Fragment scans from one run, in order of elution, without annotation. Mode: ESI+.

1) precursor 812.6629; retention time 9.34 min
115.112 13; 117.092 7; 173.152 15; 231.197 6; 233.177 6; 283.263 25; 284.266 12; 285.268 6; 291.219 6; 337.104 58; 338.106 10; 365.134 15; 499.339 70; 500.342 18; 501.343 12; 802.625 7; 808.686 15; 809.616 96; 809.692 9; 810.114 94; 810.615 100; 811.117 19

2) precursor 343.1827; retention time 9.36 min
97.009 6; 105.033 42; 107.961 6; 116.055 5; 123.961 6; 159.108 6; 163.075 100; 164.080 16; 165.087 6; 183.139 11; 211.165 6; 225.083 5; 250.155 6; 270.274 5; 327.199 5; 327.232 6; 340.393 5; 341.254 5

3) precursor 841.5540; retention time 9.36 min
135.120 7; 171.106 7; 173.151 8; 175.135 7; 233.966 7; 243.099 14; 265.167 8; 337.107 33; 337.336 7; 338.101 10; 364.757 8; 365.138 84; 366.145 21; 383.333 8; 499.338 100; 500.342 42; 501.341 22; 525.361 14; 526.363 18; 677.765 9; 683.627 8; 839.643 8

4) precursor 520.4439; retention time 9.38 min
103.054 5; 105.032 22; 119.080 5; 124.111 5; 135.115 6; 163.075 56; 164.078 21; 178.094 11; 187.018 6; 225.184 6; 239.141 5; 242.925 6; 251.039 5; 265.176 5; 295.965 5; 323.294 100; 324.295 20; 325.298 11; 350.939 5; 368.084 5; 379.295 6; 517.471 9

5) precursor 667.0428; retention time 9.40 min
115.113 14; 117.092 7; 143.085 7; 173.151 22; 231.195 10; 283.263 7; 283.736 6; 301.219 6; 353.088 8; 521.396 10; 656.001 27; 656.495 13; 656.997 11; 657.495 9; 658.475 11; 658.970 10; 663.511 10; 663.993 8; 664.511 91; 664.911 8; 665.010 100; 665.513 39

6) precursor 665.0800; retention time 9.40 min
117.091 27; 173.154 100; 175.131 37; 185.132 24; 214.152 68; 215.168 28; 231.199 29; 232.200 28; 233.177 37; 243.177 28; 261.710 25; 269.249 44; 269.719 38; 272.197 47; 289.237 22; 301.217 30; 309.277 37; 356.783 25; 359.258 24; 554.436 31; 656.498 28; 658.465 26

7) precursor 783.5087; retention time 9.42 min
107.085 7; 107.965 8; 120.087 8; 143.083 9; 216.913 8; 233.179 9; 255.234 22; 283.266 9; 297.273 8; 314.193 8; 326.279 8; 327.768 8; 337.105 100; 338.113 21; 338.158 8; 345.219 9; 514.373 8; 563.893 9; 758.012 8; 780.661 13; 781.555 12; 781.640 12

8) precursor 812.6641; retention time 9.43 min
115.085 3; 115.112 4; 117.091 3; 133.085 3; 173.152 16; 174.154 4; 232.197 3; 233.174 4; 283.264 21; 284.266 6; 285.264 2; 347.285 3; 365.135 14; 801.101 4; 801.609 4; 802.276 3; 808.686 6; 809.614 90; 809.684 17; 810.118 100; 810.617 63; 811.109 19

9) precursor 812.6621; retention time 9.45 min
115.112 13; 117.089 8; 173.154 16; 175.133 4; 231.195 4; 233.174 7; 234.179 3; 255.161 3; 269.717 4; 283.264 14; 284.266 5; 289.234 3; 365.132 5; 503.365 4; 801.590 4; 808.678 15; 809.612 70; 809.688 16; 810.116 100; 810.197 4; 810.616 57; 811.117 25

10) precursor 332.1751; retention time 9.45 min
105.033 38; 106.037 8; 107.038 4; 149.059 100; 150.065 13; 249.146 5; 265.063 4; 265.970 3; 291.067 4; 313.907 3; 330.196 3

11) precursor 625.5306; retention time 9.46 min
105.071 10; 129.073 10; 198.156 10; 199.095 10; 255.234 33; 283.263 26; 298.725 10; 309.280 15; 311.294 14; 365.132 12; 411.362 100; 412.365 30; 518.408 13; 537.136 10; 588.534 13; 617.615 10; 617.812 10; 622.950 10; 623.153 12; 623.451 16; 623.521 50; 625.538 17

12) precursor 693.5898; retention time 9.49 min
161.133 30; 173.154 38; 231.198 50; 255.230 100; 256.230 44; 298.739 35; 309.274 33; 311.227 34; 312.299 38; 337.102 40; 349.201 34; 353.077 31; 356.300 29; 381.108 37; 511.256 30; 679.436 35; 685.014 43; 685.514 41; 687.512 31; 690.633 59; 691.501 36; 691.549 38

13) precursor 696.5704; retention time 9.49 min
115.112 14; 173.151 23; 243.179 12; 255.229 26; 256.239 16; 284.271 13; 298.739 12; 309.275 28; 353.074 26; 429.288 16; 645.525 12; 677.697 12; 685.023 17; 685.517 16; 687.498 16; 688.005 17; 693.529 95; 693.612 15; 694.032 100; 694.531 55; 694.966 23; 695.042 20

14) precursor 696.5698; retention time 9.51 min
101.007 5; 115.110 14; 117.090 7; 173.152 10; 233.173 10; 255.161 7; 255.231 8; 283.262 11; 309.285 8; 309.876 5; 359.769 5; 381.109 10; 685.020 10; 685.519 8; 687.494 6; 687.997 7; 693.527 91; 693.595 12; 693.972 7; 694.029 100; 694.536 37; 695.035 18

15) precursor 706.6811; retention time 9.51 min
109.103 3; 115.112 3; 133.093 2; 173.161 3; 204.168 3; 233.174 3; 255.229 5; 256.217 3; 283.262 11; 284.269 3; 365.136 100; 366.141 22; 367.140 4; 394.291 2; 501.405 2; 666.943 3; 689.581 3; 703.543 2; 703.625 3; 704.010 3; 704.583 5; 704.996 3

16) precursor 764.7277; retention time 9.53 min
109.100 9; 123.115 11; 131.085 10; 175.137 10; 206.145 9; 211.131 18; 232.172 10; 241.202 10; 248.131 11; 283.263 100; 284.263 38; 290.714 11; 307.269 10; 327.196 10; 337.117 10; 337.877 10; 363.259 10; 365.132 17; 461.268 9; 761.564 21; 762.030 10; 762.645 31

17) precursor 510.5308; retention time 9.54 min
105.031 9; 107.967 9; 133.098 9; 163.074 11; 171.189 11; 224.234 8; 236.232 14; 242.216 9; 254.253 19; 264.267 45; 265.271 17; 282.280 12; 283.279 10; 286.270 12; 300.291 11; 311.294 15; 465.386 11; 474.469 14; 492.476 100; 493.479 44; 494.487 15; 508.542 17

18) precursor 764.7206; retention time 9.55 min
95.083 6; 141.106 6; 175.135 6; 203.139 7; 219.048 7; 227.206 8; 250.898 6; 264.866 6; 269.726 6; 281.247 8; 283.263 100; 284.269 21; 289.150 6; 297.243 7; 307.267 16; 323.284 6; 425.869 6; 447.289 6; 463.299 6; 628.479 6; 761.010 7; 762.669 12

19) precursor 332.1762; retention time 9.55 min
105.034 36; 106.037 4; 107.967 4; 149.060 100; 149.963 4; 150.063 13; 310.896 5; 315.195 4

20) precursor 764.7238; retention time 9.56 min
94.011 6; 107.966 10; 109.100 6; 157.122 6; 205.193 6; 209.153 6; 261.111 6; 262.999 7; 279.864 6; 281.246 9; 283.263 100; 284.267 19; 285.290 8; 293.215 7; 307.264 15; 323.259 6; 374.267 6; 474.372 8; 685.994 6; 727.605 8; 754.518 6; 762.645 21

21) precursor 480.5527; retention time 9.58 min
89.058 26; 107.963 27; 112.087 23; 112.934 29; 133.102 21; 141.114 100; 177.122 58; 183.214 21; 225.041 26; 239.149 23; 242.915 24; 243.938 28; 247.117 26; 249.143 27; 256.264 41; 265.270 22; 281.923 27; 286.916 22; 353.065 22; 441.300 24; 465.378 27; 478.195 27

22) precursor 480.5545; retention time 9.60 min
112.082 37; 137.049 33; 141.113 100; 172.174 35; 177.099 35; 180.084 35; 197.236 35; 219.203 35; 223.056 33; 232.123 40; 237.259 40; 239.139 35; 240.149 35; 243.045 33; 256.263 47; 257.268 40; 264.258 35; 267.188 35; 283.172 38; 435.365 43; 437.398 35; 465.377 40

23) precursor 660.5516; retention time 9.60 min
107.083 16; 117.092 21; 133.088 30; 175.132 25; 227.207 15; 267.231 15; 269.247 22; 270.243 19; 281.246 35; 283.260 100; 284.264 20; 295.262 22; 299.729 17; 309.281 39; 365.128 20; 366.135 18; 367.336 17; 656.503 19; 657.487 22; 658.513 25; 658.599 21; 660.559 22

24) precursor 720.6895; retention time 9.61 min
127.077 7; 129.069 7; 129.983 7; 134.088 7; 155.127 8; 207.137 7; 233.185 7; 239.152 7; 243.948 7; 281.248 16; 283.262 100; 284.266 29; 307.262 21; 308.256 6; 309.277 8; 330.729 9; 381.107 8; 701.527 7; 705.508 7; 717.525 19; 718.535 10; 718.623 23

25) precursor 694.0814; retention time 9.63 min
115.111 24; 117.090 33; 146.071 17; 173.153 44; 231.195 18; 233.180 18; 255.230 100; 256.240 32; 269.723 17; 281.246 17; 283.266 25; 309.278 48; 310.279 25; 381.112 23; 505.340 19; 543.388 19; 679.292 17; 685.015 43; 685.519 32; 687.500 20; 691.536 17; 691.596 22

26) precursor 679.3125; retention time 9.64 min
231.200 3; 233.177 3; 255.233 3; 269.244 4; 270.244 3; 283.262 9; 284.262 3; 297.280 3; 299.245 2; 331.236 3; 337.105 48; 338.107 18; 339.107 2; 365.135 100; 366.138 34; 367.143 6; 663.446 4; 667.981 3; 676.502 4; 676.598 4; 677.522 3; 677.606 6

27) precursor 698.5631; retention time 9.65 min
105.035 12; 119.085 67; 120.090 20; 173.153 21; 214.157 21; 243.177 17; 272.195 10; 281.246 12; 282.251 11; 307.259 12; 309.279 41; 330.237 11; 337.104 10; 343.152 13; 547.397 16; 681.473 100; 682.476 50; 683.471 13; 695.516 32; 696.011 40; 696.518 39; 697.007 23

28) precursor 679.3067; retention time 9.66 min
119.086 1; 243.100 2; 255.230 1; 269.248 2; 283.265 6; 284.264 3; 310.281 2; 337.105 43; 337.245 1; 338.108 9; 339.108 1; 365.136 100; 366.138 27; 367.143 3; 664.624 1; 675.974 2; 676.481 3; 676.514 2; 676.609 4; 677.009 3; 677.492 1; 677.613 2

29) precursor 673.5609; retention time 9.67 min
133.084 10; 199.084 9; 269.248 11; 281.203 11; 281.244 18; 283.264 100; 284.264 18; 307.264 37; 308.264 17; 309.282 18; 310.287 10; 323.252 10; 324.257 10; 361.239 20; 366.145 10; 388.784 10; 657.556 18; 671.292 10; 671.463 17; 671.509 15; 671.544 20; 671.996 10

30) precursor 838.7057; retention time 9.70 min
115.113 38; 117.093 36; 132.821 35; 161.118 31; 173.156 50; 177.114 31; 195.145 40; 228.205 36; 233.174 62; 235.190 33; 261.199 35; 262.203 33; 269.250 58; 300.236 35; 309.279 100; 310.286 50; 312.292 35; 365.133 35; 834.710 65; 835.710 61; 836.664 60; 836.710 62

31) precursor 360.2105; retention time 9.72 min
81.016 1; 105.033 35; 106.037 8; 107.965 1; 130.094 2; 149.058 1; 163.076 100; 164.078 12; 171.085 1; 192.944 2; 213.161 1; 221.118 2; 295.924 1; 358.346 1

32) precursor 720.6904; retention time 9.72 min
97.066 11; 115.113 14; 117.088 14; 173.152 33; 175.131 18; 233.176 15; 269.718 14; 270.222 11; 281.251 27; 283.262 100; 284.268 20; 289.237 16; 299.246 15; 307.267 32; 379.148 11; 381.107 20; 405.313 19; 678.458 15; 714.046 13; 715.044 12; 718.622 29; 719.000 18

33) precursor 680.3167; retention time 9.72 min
133.089 2; 135.110 2; 139.114 2; 283.261 6; 284.271 5; 299.234 2; 315.205 2; 317.167 2; 319.185 2; 327.764 2; 337.104 37; 338.108 11; 339.114 2; 361.237 4; 365.136 100; 366.139 16; 367.142 7; 663.446 2; 676.489 2; 676.600 4; 676.988 2; 677.600 3

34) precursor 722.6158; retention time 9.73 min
115.110 12; 117.088 9; 173.155 16; 231.198 9; 281.249 7; 283.261 100; 284.264 13; 381.110 11; 382.120 7; 415.336 7; 485.351 7; 639.499 7; 714.034 12; 714.544 7; 715.030 7; 715.547 7; 718.602 9; 719.622 11; 719.864 7; 719.887 7; 720.555 6; 720.633 63

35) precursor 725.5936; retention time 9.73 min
108.087 6; 115.110 14; 117.092 10; 173.153 23; 231.193 8; 261.209 7; 270.215 6; 284.263 14; 313.212 6; 343.249 6; 349.254 6; 365.137 8; 381.109 6; 641.443 8; 701.911 7; 714.543 15; 721.635 19; 722.553 100; 723.050 70; 723.558 68; 724.050 22; 725.585 37

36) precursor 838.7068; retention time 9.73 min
109.105 29; 115.074 25; 115.111 46; 173.152 77; 175.131 42; 193.927 28; 227.201 99; 231.193 35; 233.186 27; 234.176 25; 267.223 25; 269.247 100; 283.136 27; 291.213 25; 309.278 75; 310.283 33; 311.288 33; 367.275 29; 554.354 29; 775.570 30; 835.564 41; 836.578 54

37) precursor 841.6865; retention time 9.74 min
115.112 19; 117.092 14; 173.157 11; 175.136 13; 177.137 8; 227.199 14; 231.198 8; 233.179 17; 269.246 29; 291.216 8; 292.242 8; 365.114 8; 387.271 11; 697.152 9; 796.585 11; 814.254 9; 830.117 11; 838.633 100; 839.137 87; 839.350 11; 839.640 90; 840.134 32

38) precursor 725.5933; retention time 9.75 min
115.071 6; 115.112 16; 117.090 9; 173.153 26; 174.158 5; 214.158 6; 231.195 7; 283.262 5; 284.265 7; 285.272 6; 382.116 5; 387.283 5; 714.042 9; 716.502 9; 721.536 6; 721.645 8; 722.310 6; 722.553 80; 723.052 100; 723.554 65; 724.060 18; 725.584 38

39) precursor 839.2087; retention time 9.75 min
115.111 61; 117.091 56; 173.154 100; 175.132 41; 233.174 25; 233.198 23; 235.181 22; 269.247 40; 270.252 37; 271.227 24; 283.933 22; 292.235 25; 370.254 23; 371.254 26; 423.816 26; 445.398 23; 540.431 29; 809.015 25; 834.722 24; 835.699 25; 836.724 42; 837.634 32

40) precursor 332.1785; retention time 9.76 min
105.034 29; 106.040 2; 129.985 2; 149.060 100; 150.063 16; 197.978 2; 209.119 3; 218.927 2; 251.166 2; 258.095 2; 261.196 2; 295.198 2; 295.225 3; 296.202 2

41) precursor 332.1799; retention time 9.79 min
79.003 2; 105.033 25; 106.039 6; 125.057 2; 148.996 3; 149.025 2; 149.060 100; 149.156 3; 150.062 15; 151.067 2; 253.177 2; 267.168 2

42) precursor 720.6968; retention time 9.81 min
115.111 36; 117.092 29; 173.153 87; 185.134 14; 214.158 35; 231.193 18; 233.174 47; 269.721 30; 270.221 19; 272.200 13; 283.263 100; 284.265 23; 298.736 36; 327.757 20; 328.264 18; 347.276 17; 356.783 13; 405.320 23; 714.036 18; 714.539 27; 715.047 18; 718.614 17

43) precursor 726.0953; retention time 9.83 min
115.112 16; 117.092 17; 173.153 17; 175.139 5; 231.197 4; 233.171 5; 284.255 7; 285.266 6; 313.198 4; 381.113 7; 429.284 5; 445.315 5; 714.540 8; 714.595 4; 715.036 14; 715.544 5; 722.395 6; 722.552 79; 723.050 100; 723.554 65; 724.060 13; 724.553 13

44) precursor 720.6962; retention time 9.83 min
115.111 14; 159.143 14; 173.153 56; 174.152 12; 175.133 15; 214.156 12; 231.195 36; 233.172 21; 269.720 28; 270.220 12; 281.249 13; 283.263 100; 284.268 23; 289.236 19; 298.737 28; 299.238 16; 327.762 17; 386.794 11; 656.488 14; 714.031 20; 714.540 13; 718.617 18

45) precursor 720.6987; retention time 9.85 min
115.112 28; 117.090 16; 159.141 10; 173.154 48; 175.132 12; 214.150 11; 231.196 24; 233.175 24; 241.200 13; 243.175 13; 269.719 28; 270.218 12; 283.263 100; 284.267 10; 289.236 30; 291.216 15; 298.741 13; 301.218 13; 405.320 19; 463.368 12; 714.037 14; 714.537 13

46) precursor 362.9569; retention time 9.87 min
105.033 30; 106.041 17; 107.967 12; 158.963 29; 163.077 100; 164.079 51; 165.080 21; 226.945 36; 243.097 8; 244.104 25; 259.089 18; 316.205 14; 361.215 12

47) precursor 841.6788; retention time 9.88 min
115.109 22; 117.089 17; 117.114 10; 173.155 26; 192.929 10; 224.993 10; 226.951 16; 231.198 18; 243.191 9; 269.250 16; 309.246 11; 356.785 10; 615.427 10; 773.694 11; 791.930 10; 798.726 10; 838.638 76; 838.740 14; 839.139 100; 839.640 49; 839.784 10; 840.137 23

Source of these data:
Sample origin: Homo sapiens
Instrument: maXis
Run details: material: skin swab
Title: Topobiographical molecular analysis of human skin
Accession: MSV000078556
